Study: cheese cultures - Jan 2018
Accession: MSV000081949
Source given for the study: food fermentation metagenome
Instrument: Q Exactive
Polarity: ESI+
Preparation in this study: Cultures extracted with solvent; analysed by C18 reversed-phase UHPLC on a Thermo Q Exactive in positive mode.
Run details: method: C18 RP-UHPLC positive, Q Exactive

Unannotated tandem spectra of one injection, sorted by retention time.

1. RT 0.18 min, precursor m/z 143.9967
79.0180:8
84.9597:100
97.0076:11
102.0128:4
102.9702:20
120.0235:38
120.9807:7
122.0191:52

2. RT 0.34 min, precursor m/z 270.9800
80.9480:26
82.9450:16
96.9218:55
135.0027:30
214.0062:100

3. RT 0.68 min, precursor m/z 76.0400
51.0235:2
56.9652:29
58.0292:36
58.0655:7
59.0732:5
67.5103:1
76.0395:100

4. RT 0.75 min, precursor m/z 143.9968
84.9598:100
102.9702:20
103.0542:15
120.0235:13
120.9808:7
122.0191:19

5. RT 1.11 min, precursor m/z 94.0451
71.0294:100
72.0280:5
80.0345:25

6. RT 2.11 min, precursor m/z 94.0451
71.0294:100
72.0282:7
80.0346:22

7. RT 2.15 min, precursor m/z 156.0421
72.9374:67
73.9378:7
90.9477:22
113.9637:100
114.9659:16
115.9639:16
131.9742:40
132.9761:7
133.9743:6
156.0420:7

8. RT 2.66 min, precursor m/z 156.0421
72.9373:66
73.9378:7
90.9477:22
113.9636:100
114.9656:15
115.9639:17
131.9742:43
132.9763:7
133.9743:7
156.0421:8

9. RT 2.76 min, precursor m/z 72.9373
55.0547:100
55.9348:9
57.0578:27
72.9373:75

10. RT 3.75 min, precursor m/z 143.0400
56.9653:5
70.0128:8
79.0181:45
84.9598:70
88.0232:24
97.0076:20
102.0130:8
102.9703:13
120.0236:100
120.9809:5

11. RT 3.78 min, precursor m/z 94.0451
71.0294:100
72.0280:5
80.0345:21

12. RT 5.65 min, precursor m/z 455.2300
70.0655:10
80.9479:5
120.0810:7
211.0933:12
225.0318:7
257.1881:6
267.1218:8
334.7660:6
455.2256:100

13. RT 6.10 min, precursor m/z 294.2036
57.0602:3
80.9477:4
84.9598:8
137.0595:5
207.0066:4
287.8570:4
294.2037:100

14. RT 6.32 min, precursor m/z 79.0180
56.9653:4
61.0110:24
62.0189:7
63.9981:70
79.0214:100

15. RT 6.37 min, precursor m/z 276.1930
58.9608:7
84.9599:4
99.9871:27
117.9975:19
188.9680:6
206.9790:4
211.9838:12
229.9933:7
230.8824:11
276.1931:100

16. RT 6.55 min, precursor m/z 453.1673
66.9072:3
71.9642:4
80.9481:4
83.0854:4
140.8331:4
225.1779:4
231.0323:4
311.2578:23
312.2613:7
453.1673:100

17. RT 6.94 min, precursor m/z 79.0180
61.0110:26
62.0189:5
63.9981:76
79.0213:100

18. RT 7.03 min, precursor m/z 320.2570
57.9260:6
80.9479:16
98.9843:9
118.0142:6
120.0809:9
212.8904:7
232.8796:12
304.9026:7
320.2558:100

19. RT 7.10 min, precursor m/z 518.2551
104.1068:18
136.9314:10
154.9419:22
172.9526:23
210.9680:25
228.9783:18
457.2018:20
459.2509:7
475.2135:100
476.2165:17

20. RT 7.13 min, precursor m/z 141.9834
56.9652:10
70.0128:21
79.0180:100
88.0232:46
118.9673:10

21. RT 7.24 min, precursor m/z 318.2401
50.0501:2
318.2404:100

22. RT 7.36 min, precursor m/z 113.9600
59.0608:6
71.0294:100
72.9374:15
80.0345:22
90.9476:5
100.0244:5

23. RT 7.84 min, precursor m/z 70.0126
69.0450:100
70.0290:31
70.0484:6
70.0654:32

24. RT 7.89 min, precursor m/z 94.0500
53.9980:11
54.0343:7
62.0242:5
71.0294:100
72.0281:4
80.0345:22

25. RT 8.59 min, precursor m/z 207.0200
84.9598:5
115.9640:100
116.9724:4
133.9746:34
156.9906:10
165.9909:8
184.0015:13

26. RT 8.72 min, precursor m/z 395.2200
116.9718:27
116.9841:22
158.9949:33
173.0106:46
174.9898:59
177.0060:31
189.0056:67
313.1661:39
331.1774:100
349.1882:60

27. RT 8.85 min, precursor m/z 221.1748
72.9373:5
113.9634:17
131.9742:4
138.9588:26
156.9695:100
157.9321:9
157.9727:9
162.1028:7
179.9856:14

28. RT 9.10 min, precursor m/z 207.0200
115.9641:100
116.9725:4
133.9746:31
156.9907:10
165.1134:4
165.9910:8
184.0015:12

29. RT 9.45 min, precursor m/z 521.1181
91.0574:12
149.0449:8
167.0553:16
223.0637:76
224.0640:8
225.0430:62
227.0217:9
281.0507:12
299.0610:100
300.0612:14

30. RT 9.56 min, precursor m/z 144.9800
62.9294:16
103.9555:11
121.9661:100
144.9821:14

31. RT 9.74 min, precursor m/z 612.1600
73.0471:10
91.0574:30
223.0636:48
225.0430:44
281.0511:11
285.0092:17
297.0825:13
299.0612:100
300.0622:15
355.0698:49

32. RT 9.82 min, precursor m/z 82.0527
54.0343:100
59.9083:13
67.0293:72
68.9101:17
82.0526:78

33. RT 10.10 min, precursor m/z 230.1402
55.9695:4
57.9942:5
118.9495:10
119.9567:6
136.9598:7
148.0868:23
165.9621:26
189.1131:8
230.1421:100

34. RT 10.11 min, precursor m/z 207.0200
115.9640:100
116.9722:5
133.9745:33
156.9906:11
165.1134:7
165.9910:5
184.0013:12

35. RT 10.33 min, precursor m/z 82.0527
54.0344:100
64.9789:13
82.0526:47

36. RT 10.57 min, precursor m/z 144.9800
62.9294:18
103.9555:13
121.9661:100
144.9821:13

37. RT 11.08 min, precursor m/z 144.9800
62.9294:17
103.9555:11
121.9660:100
144.9820:13

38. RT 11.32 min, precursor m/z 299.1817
63.9128:3
84.9819:3
112.9984:3
157.1094:3
162.9976:16
172.8821:3
253.1773:5
299.1827:100

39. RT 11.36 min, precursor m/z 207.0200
115.9640:100
116.9725:5
133.9745:32
156.9907:9
165.1137:11
165.9907:8
166.0979:4
184.0017:10

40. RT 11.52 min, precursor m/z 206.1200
115.9640:100
116.0528:5
133.9745:34
156.9905:9
165.1134:8
165.9902:7
184.0013:14
206.1172:10

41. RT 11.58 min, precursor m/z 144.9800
62.9294:17
103.9555:12
121.9661:100
144.9821:13

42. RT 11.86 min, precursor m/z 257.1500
140.0681:100
175.0974:4
198.1022:4
199.0977:5
216.1262:4
217.1085:5
233.9007:6

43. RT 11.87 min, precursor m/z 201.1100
76.9331:11
78.9306:9
117.9594:67
118.9598:46
119.9570:100
135.9700:23
136.9706:18
137.9676:43
155.9744:7
160.9836:10

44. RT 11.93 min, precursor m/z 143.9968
56.9652:12
70.0128:42
79.0179:100
88.0231:14

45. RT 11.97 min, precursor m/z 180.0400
56.9652:100
97.9913:47
116.0018:28
116.9718:14
139.9877:6

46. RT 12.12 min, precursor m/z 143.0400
56.9652:9
60.9580:4
70.0128:22
79.0180:100
84.9597:14
88.0231:42
97.0076:7
120.0235:37

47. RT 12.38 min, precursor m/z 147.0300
55.9348:19
70.9582:12
88.9684:27
97.0076:21
105.9549:10
122.0193:12
123.9646:36
124.0148:32
128.9507:100
128.9708:12

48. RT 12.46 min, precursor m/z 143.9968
78.9972:4
79.0180:10
84.9598:100
88.0231:5
97.0076:15
102.0129:4
102.9702:18
120.0235:50
120.9808:7
122.0192:52
